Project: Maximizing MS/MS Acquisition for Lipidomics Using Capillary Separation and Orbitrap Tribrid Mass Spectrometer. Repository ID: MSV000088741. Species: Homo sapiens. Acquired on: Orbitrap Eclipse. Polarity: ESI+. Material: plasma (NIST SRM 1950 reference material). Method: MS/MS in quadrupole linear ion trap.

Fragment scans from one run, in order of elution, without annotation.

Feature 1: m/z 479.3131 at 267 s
148.9770 : 44 | 167.1060 : 33 | 222.0900 : 29 | 223.9670 : 34 | 225.0391 : 33 | 225.8291 : 35 | 226.9421 : 36 | 239.0950 : 36 | 240.0450 : 89 | 242.0551 : 45 | 296.8970 : 30 | 298.0070 : 24 | 300.3000 : 25 | 300.9810 : 41 | 302.0290 : 48 | 372.0400 : 100 | 374.1190 : 22 | 379.0890 : 23

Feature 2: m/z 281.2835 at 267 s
56.9590 : 91 | 69.0751 : 35 | 70.9800 : 25 | 72.9230 : 73 | 80.9820 : 37 | 91.0190 : 72 | 95.0210 : 29 | 97.0411 : 29 | 98.9880 : 28 | 109.0780 : 36 | 111.0501 : 30 | 137.0930 : 22 | 148.9601 : 28 | 149.9120 : 30 | 150.9150 : 54 | 225.0050 : 25 | 265.1541 : 32 | 266.9771 : 100

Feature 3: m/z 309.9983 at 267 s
58.9831 : 78 | 60.0090 : 6 | 68.9740 : 7 | 80.9270 : 8 | 97.0230 : 9 | 101.0940 : 100 | 103.1181 : 12 | 123.1110 : 8 | 163.9781 : 22 | 165.1001 : 6 | 180.1330 : 6 | 202.0811 : 7 | 245.8400 : 7 | 249.1801 : 9 | 255.9901 : 7 | 265.1820 : 21 | 292.1820 : 11 | 292.7131 : 6

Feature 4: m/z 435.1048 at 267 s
77.0170 : 10 | 81.0160 : 16 | 98.9460 : 100 | 102.0190 : 67 | 123.0730 : 58 | 163.9271 : 13 | 171.0640 : 11 | 184.0571 : 29 | 202.1020 : 85 | 203.0830 : 19 | 210.9300 : 33 | 234.1930 : 16 | 246.1560 : 18 | 284.1060 : 24 | 334.7201 : 42 | 335.3980 : 12 | 341.2650 : 14 | 385.0050 : 18

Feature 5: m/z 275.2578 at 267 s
56.9620 : 100 | 71.0190 : 38 | 80.9811 : 53 | 85.0810 : 61 | 89.0240 : 30 | 95.0460 : 30 | 104.9681 : 48 | 107.1021 : 42 | 109.0911 : 34 | 111.0100 : 36 | 121.1131 : 36 | 133.0600 : 37 | 135.0500 : 52 | 145.1250 : 42 | 148.9950 : 42 | 247.0590 : 42 | 257.1440 : 73 | 259.8850 : 31

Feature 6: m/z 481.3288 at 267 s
142.1150 : 58 | 223.0190 : 37 | 223.9440 : 42 | 228.1820 : 91 | 237.0000 : 39 | 239.1990 : 63 | 240.9090 : 42 | 242.0310 : 45 | 248.9370 : 41 | 301.1080 : 57 | 302.8990 : 41 | 340.0140 : 54 | 373.3230 : 51 | 405.3260 : 43 | 407.6630 : 64 | 437.1701 : 40 | 445.2660 : 46 | 463.2010 : 100

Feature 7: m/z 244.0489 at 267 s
54.9800 : 9 | 69.0660 : 54 | 72.9881 : 9 | 83.0750 : 9 | 84.0991 : 5 | 85.0011 : 6 | 97.0471 : 10 | 99.0441 : 8 | 110.9710 : 9 | 114.0260 : 8 | 115.1291 : 100 | 161.8430 : 21 | 163.9001 : 15 | 189.9261 : 6 | 205.0990 : 12 | 217.9970 : 13 | 222.9841 : 6 | 236.0321 : 6

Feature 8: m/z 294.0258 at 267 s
56.9860 : 4 | 58.0041 : 4 | 58.9390 : 5 | 100.9560 : 12 | 101.8950 : 10 | 123.0861 : 6 | 149.0301 : 6 | 149.9971 : 3 | 153.0961 : 5 | 156.9041 : 8 | 161.0190 : 5 | 164.0101 : 100 | 171.0340 : 7 | 201.9400 : 6 | 203.1050 : 6 | 221.0560 : 4 | 243.9981 : 4 | 276.2110 : 3

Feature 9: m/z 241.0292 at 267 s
54.9921 : 40 | 56.9680 : 100 | 69.0170 : 66 | 83.0331 : 33 | 90.9960 : 25 | 95.0170 : 36 | 99.0911 : 27 | 105.0741 : 39 | 109.0961 : 32 | 114.0360 : 41 | 121.1411 : 29 | 123.0951 : 29 | 159.0490 : 27 | 181.0571 : 27 | 185.2270 : 41 | 195.0841 : 33 | 196.9260 : 50 | 223.0800 : 43

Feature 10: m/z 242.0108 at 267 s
56.9270 : 7 | 57.9951 : 9 | 81.0630 : 7 | 86.0461 : 56 | 87.9421 : 5 | 114.0590 : 21 | 123.1060 : 6 | 126.0291 : 59 | 141.8860 : 5 | 145.1800 : 4 | 157.9630 : 100 | 159.8680 : 36 | 164.0620 : 4 | 175.9750 : 39 | 200.1481 : 3 | 214.0230 : 30 | 216.0910 : 76 | 233.9821 : 13

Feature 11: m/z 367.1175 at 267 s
58.9490 : 20 | 59.9180 : 4 | 80.8840 : 4 | 84.9881 : 23 | 86.9330 : 5 | 101.0850 : 84 | 114.8991 : 3 | 159.0670 : 7 | 225.8220 : 29 | 226.1491 : 16 | 227.0350 : 50 | 233.7550 : 6 | 243.9950 : 92 | 245.0101 : 100 | 246.2310 : 3 | 247.8771 : 6 | 261.7500 : 7 | 263.1780 : 4

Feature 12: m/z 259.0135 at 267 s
54.9950 : 42 | 56.9851 : 38 | 71.0680 : 32 | 81.0100 : 27 | 85.9670 : 29 | 94.9930 : 32 | 99.0101 : 98 | 101.0480 : 59 | 111.0320 : 45 | 129.0410 : 46 | 147.1670 : 35 | 156.9361 : 28 | 158.8900 : 91 | 166.9510 : 51 | 175.0661 : 29 | 213.0900 : 80 | 215.0390 : 100 | 241.1491 : 38

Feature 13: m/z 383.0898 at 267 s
58.9361 : 4 | 86.0270 : 6 | 109.1370 : 4 | 126.1041 : 30 | 157.8401 : 5 | 160.9980 : 4 | 175.1041 : 4 | 214.0510 : 6 | 216.0430 : 33 | 241.9600 : 100 | 243.1171 : 5 | 246.8470 : 9 | 260.0270 : 42 | 315.0900 : 6 | 327.1121 : 17 | 332.6760 : 4 | 337.2830 : 4 | 354.8251 : 7

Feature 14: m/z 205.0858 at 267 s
44.9140 : 11 | 54.9160 : 62 | 86.0290 : 52 | 88.0790 : 25 | 93.0680 : 9 | 100.1390 : 100 | 112.1071 : 11 | 123.1400 : 14 | 147.9670 : 29 | 148.9401 : 25 | 150.0001 : 79 | 168.0380 : 45 | 171.1660 : 9 | 173.9701 : 21 | 177.8851 : 16 | 188.0570 : 24 | 191.1541 : 20 | 200.8921 : 10

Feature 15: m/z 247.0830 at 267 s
56.9470 : 8 | 58.9900 : 11 | 69.0130 : 10 | 100.1140 : 31 | 109.0590 : 8 | 115.0770 : 7 | 119.0860 : 8 | 137.1280 : 7 | 139.9750 : 8 | 149.0360 : 14 | 163.0431 : 10 | 168.1351 : 9 | 172.9960 : 9 | 174.9810 : 19 | 187.1131 : 7 | 219.0561 : 14 | 223.9751 : 100 | 229.0640 : 14

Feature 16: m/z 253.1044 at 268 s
56.9690 : 57 | 58.9920 : 19 | 66.9821 : 17 | 68.9860 : 31 | 81.0330 : 53 | 85.0850 : 17 | 95.0151 : 43 | 97.0191 : 26 | 98.9410 : 100 | 107.0140 : 22 | 108.9560 : 34 | 121.1430 : 19 | 123.0770 : 38 | 141.0350 : 74 | 151.0310 : 24 | 179.0940 : 30 | 197.0990 : 88 | 229.0110 : 17

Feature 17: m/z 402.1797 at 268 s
71.0450 : 57 | 80.8711 : 16 | 90.8981 : 25 | 98.9950 : 19 | 148.9690 : 100 | 221.9760 : 34 | 225.0291 : 24 | 226.0760 : 40 | 227.0750 : 26 | 227.9020 : 27 | 238.7320 : 16 | 239.0781 : 15 | 240.0140 : 44 | 241.1871 : 18 | 242.1111 : 39 | 296.1360 : 25 | 298.0500 : 46 | 316.2180 : 17

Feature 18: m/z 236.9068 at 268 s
57.0220 : 54 | 58.9211 : 83 | 81.0040 : 40 | 83.0820 : 71 | 91.0270 : 68 | 95.0061 : 59 | 107.1350 : 38 | 121.0311 : 61 | 122.9491 : 39 | 136.9620 : 64 | 142.0221 : 42 | 149.1641 : 43 | 159.0041 : 50 | 161.1570 : 71 | 163.1260 : 37 | 190.9980 : 54 | 219.1500 : 59 | 219.9991 : 100

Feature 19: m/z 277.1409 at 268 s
54.9580 : 8 | 56.9330 : 28 | 95.0810 : 9 | 104.9860 : 9 | 123.0581 : 10 | 133.0871 : 20 | 135.0520 : 9 | 146.9290 : 10 | 156.9590 : 47 | 158.9750 : 40 | 161.0640 : 9 | 170.9920 : 8 | 177.0221 : 12 | 179.0580 : 10 | 217.0851 : 10 | 221.0520 : 14 | 235.1671 : 100 | 259.1110 : 16

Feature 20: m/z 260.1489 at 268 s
55.0051 : 39 | 56.9811 : 7 | 57.9350 : 7 | 86.0060 : 6 | 94.9580 : 11 | 98.9380 : 6 | 100.1230 : 8 | 111.9040 : 5 | 113.1140 : 100 | 115.0781 : 5 | 126.0931 : 9 | 158.0930 : 8 | 159.9320 : 10 | 164.8940 : 7 | 215.8591 : 8 | 216.9971 : 5 | 231.8671 : 13 | 242.1720 : 8

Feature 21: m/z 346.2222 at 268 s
57.0060 : 19 | 80.9001 : 14 | 91.1001 : 12 | 97.0430 : 18 | 100.1050 : 15 | 101.0510 : 12 | 102.0910 : 22 | 108.0520 : 25 | 124.0590 : 12 | 143.1280 : 12 | 145.1150 : 19 | 163.0741 : 9 | 206.1290 : 19 | 224.0840 : 100 | 246.3020 : 11 | 247.1601 : 28 | 251.2201 : 9 | 294.2151 : 9

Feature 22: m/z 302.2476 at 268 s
54.9640 : 6 | 56.9531 : 5 | 58.0160 : 3 | 61.9320 : 4 | 81.0360 : 5 | 85.0680 : 5 | 99.0581 : 100 | 101.0760 : 4 | 102.0891 : 53 | 105.0090 : 4 | 123.1320 : 26 | 141.0920 : 7 | 145.0240 : 4 | 161.9830 : 4 | 163.0240 : 5 | 202.1970 : 20 | 213.0480 : 13 | 284.2100 : 4

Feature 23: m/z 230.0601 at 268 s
56.9480 : 28 | 69.0960 : 22 | 69.9691 : 22 | 83.0411 : 14 | 88.9200 : 100 | 100.0520 : 98 | 101.0670 : 77 | 107.0260 : 15 | 107.9570 : 35 | 108.9600 : 49 | 148.0411 : 22 | 152.0570 : 19 | 156.0390 : 16 | 183.9630 : 26 | 186.0610 : 14 | 193.8141 : 15 | 202.1220 : 31 | 212.0841 : 23

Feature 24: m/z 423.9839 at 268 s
56.9800 : 8 | 58.9310 : 5 | 80.9100 : 4 | 90.9460 : 5 | 99.0540 : 100 | 101.0480 : 11 | 101.9810 : 4 | 257.0970 : 7 | 283.1270 : 10 | 288.0041 : 5 | 300.6740 : 9 | 301.1821 : 3 | 310.0090 : 3 | 324.2760 : 4 | 340.1880 : 3 | 352.0720 : 5 | 368.2050 : 6 | 388.1670 : 8

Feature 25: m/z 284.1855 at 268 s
54.9910 : 15 | 55.9640 : 5 | 56.9170 : 3 | 84.0380 : 2 | 88.0861 : 52 | 89.1000 : 22 | 95.0810 : 2 | 142.1210 : 96 | 143.0350 : 100

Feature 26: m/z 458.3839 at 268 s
72.9700 : 20 | 90.9351 : 17 | 127.0510 : 15 | 128.1100 : 7 | 149.0511 : 64 | 166.9780 : 63 | 181.1670 : 6 | 203.1590 : 8 | 220.9751 : 57 | 225.0491 : 100 | 227.0591 : 16 | 239.0600 : 88 | 280.9120 : 17 | 284.8910 : 6 | 295.0561 : 15 | 299.0691 : 72 | 312.9610 : 5 | 369.0171 : 18

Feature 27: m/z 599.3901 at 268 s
84.0100 : 15 | 102.0650 : 32 | 123.0831 : 14 | 166.0671 : 12 | 184.1320 : 100 | 216.1010 : 92 | 242.1040 : 7 | 242.8720 : 6 | 285.1880 : 12 | 298.1880 : 99 | 302.2291 : 16 | 361.3110 : 5 | 367.3050 : 8 | 385.3550 : 23 | 459.4101 : 9 | 467.3000 : 7 | 499.1180 : 12 | 499.4240 : 15

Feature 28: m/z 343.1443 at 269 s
56.9450 : 12 | 72.9540 : 52 | 74.8901 : 16 | 84.9300 : 12 | 91.1010 : 42 | 93.0670 : 12 | 99.0301 : 19 | 101.0800 : 11 | 105.0741 : 34 | 123.1540 : 22 | 124.9811 : 18 | 143.0650 : 30 | 145.1791 : 10 | 163.0130 : 100 | 201.9621 : 81 | 216.0070 : 23 | 220.0580 : 94 | 326.8721 : 14

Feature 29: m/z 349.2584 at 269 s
56.9650 : 24 | 58.9440 : 8 | 68.9311 : 4 | 70.9881 : 7 | 80.9800 : 4 | 85.0640 : 7 | 99.0691 : 11 | 106.9970 : 11 | 115.1570 : 10 | 125.0801 : 5 | 131.8291 : 4 | 147.0750 : 100 | 149.0480 : 16 | 163.0860 : 5 | 213.2551 : 6 | 228.8581 : 16 | 270.8461 : 8 | 307.6991 : 4

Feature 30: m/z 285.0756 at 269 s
54.9680 : 48 | 56.8990 : 37 | 62.8980 : 26 | 71.0680 : 22 | 81.0170 : 19 | 84.0710 : 38 | 84.9990 : 56 | 88.0080 : 65 | 99.0940 : 100 | 142.1380 : 85 | 143.1820 : 85 | 144.0291 : 89 | 159.9550 : 72 | 160.8930 : 27 | 215.9120 : 26 | 226.0630 : 17 | 243.8750 : 61 | 269.0000 : 81

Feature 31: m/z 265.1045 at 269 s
56.9420 : 88 | 58.9430 : 38 | 62.0200 : 54 | 73.0460 : 47 | 80.9720 : 54 | 84.0490 : 33 | 84.9800 : 42 | 95.0650 : 36 | 98.9591 : 68 | 123.1170 : 56 | 144.9710 : 100 | 149.0511 : 54 | 158.9450 : 41 | 160.9920 : 32 | 177.0680 : 37 | 215.2041 : 40 | 246.0330 : 36 | 247.2251 : 33

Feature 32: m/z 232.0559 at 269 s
56.9160 : 19 | 90.9280 : 24 | 96.9941 : 22 | 98.9160 : 22 | 100.0591 : 50 | 105.0630 : 19 | 109.1411 : 33 | 110.9320 : 38 | 123.0010 : 25 | 148.0440 : 32 | 149.9430 : 36 | 150.9810 : 21 | 176.1470 : 22 | 203.8970 : 100 | 204.2010 : 47 | 206.1761 : 32 | 208.8631 : 22 | 229.9791 : 24

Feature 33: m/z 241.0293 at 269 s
56.9780 : 13 | 58.0341 : 10 | 84.0111 : 10 | 86.0100 : 52 | 88.0690 : 8 | 101.9511 : 6 | 114.0591 : 22 | 123.0281 : 17 | 126.0041 : 62 | 157.9321 : 100 | 160.0040 : 37 | 163.9621 : 8 | 175.9790 : 41 | 202.2050 : 10 | 213.8770 : 19 | 215.9960 : 74 | 224.1960 : 8 | 233.9960 : 6

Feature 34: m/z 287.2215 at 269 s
54.9500 : 13 | 62.9110 : 14 | 68.9510 : 80 | 72.9871 : 18 | 80.8900 : 19 | 87.1070 : 16 | 98.9960 : 100 | 111.0321 : 82 | 112.9550 : 16 | 125.0730 : 17 | 161.0460 : 16 | 161.9121 : 48 | 175.0320 : 15 | 203.1551 : 14 | 212.9431 : 18 | 218.0270 : 16 | 240.9651 : 15 | 269.1030 : 20

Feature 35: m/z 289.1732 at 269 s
57.0161 : 6 | 70.9020 : 4 | 85.0651 : 6 | 90.9790 : 100 | 99.0830 : 22 | 109.0490 : 3 | 123.1081 : 3 | 124.9690 : 3 | 135.1000 : 3 | 148.1820 : 11 | 166.0211 : 8 | 170.9870 : 3 | 221.0390 : 8 | 230.9981 : 5 | 242.9731 : 3 | 246.9560 : 3 | 253.0471 : 7 | 271.0950 : 12

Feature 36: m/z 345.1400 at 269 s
82.9781 : 4 | 87.0070 : 7 | 98.9761 : 17 | 102.0820 : 100 | 108.0840 : 18 | 144.9720 : 9 | 185.0300 : 5 | 188.0890 : 5 | 205.9430 : 7 | 206.2460 : 8 | 221.9370 : 9 | 223.0340 : 6 | 243.0520 : 5 | 246.0780 : 58 | 290.0041 : 8 | 300.2471 : 4 | 328.2360 : 7 | 329.1650 : 5

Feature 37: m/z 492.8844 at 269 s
80.8930 : 5 | 91.0240 : 15 | 158.9590 : 3 | 202.1500 : 4 | 205.0321 : 3 | 220.8511 : 44 | 282.9930 : 4 | 284.7170 : 6 | 285.1220 : 7 | 288.9640 : 100 | 335.8331 : 12 | 347.7260 : 5 | 352.0591 : 3 | 354.4231 : 3 | 357.0540 : 7 | 361.1120 : 7 | 406.0010 : 4 | 475.0410 : 5

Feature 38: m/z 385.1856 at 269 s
72.9550 : 22 | 91.0181 : 25 | 99.0171 : 26 | 102.0920 : 15 | 148.9760 : 21 | 166.9460 : 17 | 168.1801 : 12 | 221.0530 : 31 | 222.0820 : 38 | 225.0320 : 100 | 226.1270 : 82 | 226.8840 : 14 | 239.0890 : 32 | 240.0340 : 53 | 245.0610 : 25 | 263.0020 : 11 | 296.0470 : 16 | 300.0460 : 28

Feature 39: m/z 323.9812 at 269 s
56.9180 : 22 | 58.9240 : 34 | 81.0330 : 42 | 84.1051 : 33 | 96.8781 : 17 | 101.0981 : 81 | 102.0600 : 35 | 115.0421 : 33 | 117.0160 : 26 | 123.0780 : 18 | 144.8811 : 17 | 163.9431 : 32 | 183.0181 : 100 | 201.2141 : 20 | 201.8191 : 26 | 240.0361 : 19 | 250.0160 : 24 | 306.7731 : 19

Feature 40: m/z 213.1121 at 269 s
45.9710 : 11 | 55.9940 : 13 | 56.9300 : 45 | 57.8950 : 15 | 68.9930 : 12 | 72.9810 : 11 | 84.9020 : 24 | 85.9880 : 11 | 88.0561 : 20 | 94.9471 : 100 | 98.0340 : 14 | 98.9521 : 13 | 102.1120 : 13 | 123.1551 : 12 | 140.9211 : 89 | 142.0390 : 11 | 157.9650 : 28 | 196.0440 : 11

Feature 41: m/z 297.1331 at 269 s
54.8980 : 30 | 56.9520 : 19 | 68.8821 : 23 | 72.9421 : 25 | 80.9341 : 25 | 91.0600 : 41 | 98.1020 : 18 | 99.0851 : 54 | 164.1820 : 18 | 225.8970 : 61 | 227.0140 : 52 | 228.1210 : 100 | 228.7841 : 23 | 229.9070 : 21 | 268.0161 : 19 | 280.9761 : 22 | 281.9531 : 18 | 283.9061 : 28

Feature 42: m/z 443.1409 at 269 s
56.9760 : 8 | 71.0271 : 12 | 121.1600 : 3 | 139.0141 : 13 | 149.0150 : 3 | 167.0680 : 3 | 185.0240 : 27 | 202.7720 : 3 | 203.1640 : 100 | 204.0290 : 2 | 221.0040 : 3 | 222.0020 : 3 | 238.9510 : 3 | 240.1140 : 4 | 315.2831 : 2

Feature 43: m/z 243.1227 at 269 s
54.9600 : 5 | 57.0031 : 16 | 61.9541 : 12 | 67.0230 : 5 | 84.0991 : 10 | 85.1020 : 11 | 98.9880 : 2 | 102.0820 : 100 | 113.0200 : 2 | 123.1171 : 39 | 128.1660 : 4 | 143.0080 : 6 | 144.9180 : 12 | 169.0691 : 2 | 193.1190 : 17 | 202.0830 : 38 | 227.1460 : 2

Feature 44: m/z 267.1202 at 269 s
57.0090 : 26 | 69.0361 : 12 | 82.9880 : 8 | 85.0090 : 100 | 95.0071 : 12 | 96.9440 : 10 | 99.0040 : 18 | 102.9160 : 15 | 109.0250 : 11 | 123.1531 : 18 | 132.9461 : 7 | 135.0230 : 8 | 147.0510 : 8 | 151.0310 : 11 | 203.1460 : 8 | 226.0550 : 40 | 244.0040 : 94 | 248.9671 : 12

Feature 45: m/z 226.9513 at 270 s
54.9591 : 100 | 72.9651 : 22 | 83.0350 : 49 | 84.9840 : 13 | 90.9690 : 12 | 109.0990 : 2 | 121.1230 : 3 | 123.0870 : 2 | 209.2130 : 4

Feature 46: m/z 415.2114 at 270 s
70.9801 : 2 | 72.9480 : 8 | 73.9741 : 2 | 91.0500 : 11 | 99.1230 : 4 | 102.0680 : 3 | 111.0390 : 4 | 113.1110 : 3 | 119.0530 : 100 | 120.1551 : 73 | 129.0120 : 4 | 202.1580 : 12 | 203.1451 : 4 | 216.1050 : 23 | 255.1611 : 6 | 345.1560 : 9 | 345.9980 : 18 | 398.6571 : 3

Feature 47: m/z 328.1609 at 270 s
56.9890 : 7 | 69.0860 : 5 | 73.0161 : 13 | 91.0851 : 13 | 99.0140 : 32 | 123.0291 : 15 | 143.0870 : 5 | 145.0180 : 5 | 154.0120 : 7 | 202.0260 : 5 | 216.1501 : 5 | 221.1800 : 78 | 224.9561 : 35 | 233.0470 : 6 | 233.9241 : 11 | 239.0320 : 100 | 243.0191 : 7 | 252.0421 : 6

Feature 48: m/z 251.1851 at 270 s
57.0370 : 39 | 58.9650 : 100 | 86.9801 : 10 | 98.9090 : 11 | 101.0880 : 26 | 149.0260 : 16 | 149.9841 : 14 | 151.9260 : 15 | 154.1170 : 13 | 178.1400 : 11 | 178.9361 : 9 | 193.1051 : 10 | 194.1270 : 9 | 196.0431 : 47 | 200.8901 : 9 | 224.2090 : 17 | 229.1490 : 11 | 235.1431 : 52

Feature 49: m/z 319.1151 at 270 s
54.9390 : 6 | 74.9220 : 12 | 89.0481 : 7 | 98.9880 : 100 | 113.0851 : 12 | 114.0750 : 7 | 121.1190 : 11 | 137.0600 : 7 | 159.0401 : 11 | 179.0770 : 6 | 208.9640 : 10 | 225.0700 : 7 | 229.1960 : 9 | 230.2851 : 7 | 249.0860 : 12 | 250.9390 : 13 | 259.0030 : 9 | 273.0240 : 18

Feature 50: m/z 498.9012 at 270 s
123.0940 : 5 | 158.8900 : 45 | 226.9150 : 100 | 256.7791 : 4 | 285.2830 : 4 | 291.1600 : 14 | 307.1050 : 5 | 312.8241 : 5 | 319.3390 : 6 | 341.9180 : 4 | 362.9791 : 6 | 381.0960 : 6 | 385.0381 : 4 | 392.0030 : 6 | 402.1710 : 4 | 431.1630 : 7 | 448.7180 : 5 | 480.6630 : 4

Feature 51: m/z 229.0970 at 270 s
54.9850 : 12 | 57.0480 : 5 | 68.9331 : 28 | 72.9581 : 6 | 83.0660 : 5 | 88.0171 : 9 | 95.0071 : 5 | 97.0121 : 4 | 100.0450 : 100 | 105.0970 : 5 | 108.0390 : 23 | 109.0740 : 4 | 110.9621 : 3 | 114.1041 : 17 | 115.0420 : 14 | 150.8820 : 4 | 201.0570 : 3 | 210.9760 : 3

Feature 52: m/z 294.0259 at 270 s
56.9861 : 7 | 73.0170 : 24 | 80.9990 : 4 | 85.0581 : 2 | 90.9921 : 26 | 102.0480 : 5 | 123.0551 : 5 | 143.1001 : 4 | 158.9751 : 3 | 202.0930 : 4 | 216.1060 : 3 | 225.0961 : 100 | 227.0890 : 19

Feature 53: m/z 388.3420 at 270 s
56.9670 : 13 | 71.0400 : 13 | 91.0380 : 5 | 101.0800 : 27 | 111.0820 : 56 | 128.9731 : 100 | 147.0140 : 42 | 221.9950 : 6 | 224.1311 : 4 | 225.9641 : 6 | 226.9351 : 8 | 240.2310 : 4 | 241.2350 : 4 | 247.0980 : 5 | 285.0181 : 4 | 300.0311 : 4 | 302.1050 : 7 | 354.9930 : 9

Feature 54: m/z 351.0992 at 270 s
56.9291 : 30 | 80.9920 : 48 | 85.0820 : 32 | 94.9000 : 12 | 97.0831 : 28 | 99.0021 : 100 | 100.0631 : 61 | 102.0510 : 15 | 123.0680 : 19 | 144.8200 : 14 | 202.2040 : 21 | 215.1760 : 18 | 229.8571 : 35 | 230.2360 : 21 | 245.1370 : 15 | 294.8030 : 12 | 317.0340 : 16 | 335.3721 : 12

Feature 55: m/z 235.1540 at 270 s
43.9570 : 3 | 54.9331 : 3 | 56.9521 : 96 | 81.1050 : 7 | 84.9660 : 3 | 86.0871 : 19 | 90.9941 : 3 | 95.0770 : 7 | 100.9390 : 5 | 102.1360 : 14 | 107.0360 : 3 | 123.0630 : 16 | 133.0660 : 4 | 147.0630 : 3 | 161.0990 : 4 | 162.9861 : 3 | 174.9470 : 3 | 179.0511 : 100

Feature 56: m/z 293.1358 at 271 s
58.0101 : 6 | 58.9890 : 14 | 81.0111 : 13 | 83.1010 : 5 | 85.0911 : 6 | 101.0380 : 100 | 102.1240 : 24 | 123.0770 : 27 | 143.0180 : 8 | 144.9980 : 7 | 149.0140 : 10 | 171.0110 : 10 | 193.1891 : 7 | 201.9790 : 26 | 233.2891 : 5 | 237.0080 : 10 | 242.8450 : 5 | 275.2101 : 6

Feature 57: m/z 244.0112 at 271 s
54.9691 : 76 | 56.9600 : 11 | 61.9061 : 8 | 72.9430 : 26 | 81.0460 : 10 | 83.0620 : 100 | 84.9731 : 87 | 102.0670 : 67 | 103.0510 : 33 | 112.0080 : 9 | 123.1391 : 26 | 144.0910 : 9 | 145.0300 : 9 | 159.9430 : 23 | 164.0680 : 10 | 202.0181 : 13 | 215.9470 : 15 | 226.0181 : 26

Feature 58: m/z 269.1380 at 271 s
55.8940 : 15 | 56.9370 : 33 | 58.9381 : 7 | 71.0610 : 20 | 81.1100 : 8 | 83.0350 : 11 | 88.0710 : 16 | 95.0261 : 8 | 96.0500 : 7 | 99.0360 : 100 | 100.0610 : 67 | 109.0591 : 10 | 121.0870 : 8 | 129.1061 : 8 | 158.0520 : 45 | 163.9720 : 7 | 191.0931 : 7 | 253.1920 : 10

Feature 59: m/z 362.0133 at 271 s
71.0160 : 4 | 83.9131 : 5 | 90.9680 : 100 | 98.9521 : 5 | 109.0670 : 7 | 123.0200 : 5 | 143.1560 : 5 | 152.9891 : 4 | 164.1531 : 8 | 164.9370 : 5 | 202.0600 : 6 | 220.9191 : 34 | 244.9700 : 4 | 250.2351 : 6 | 253.0301 : 4 | 316.1890 : 5 | 327.3511 : 5 | 344.3180 : 6

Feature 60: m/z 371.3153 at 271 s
71.0540 : 17 | 72.9700 : 68 | 74.9581 : 17 | 91.0780 : 94 | 101.1090 : 19 | 102.0280 : 18 | 111.0521 : 35 | 111.9491 : 14 | 128.9510 : 25 | 130.0681 : 34 | 149.0250 : 22 | 232.0490 : 14 | 285.1090 : 31 | 286.0850 : 22 | 286.9800 : 100 | 337.2071 : 17 | 355.0220 : 43 | 357.1000 : 40
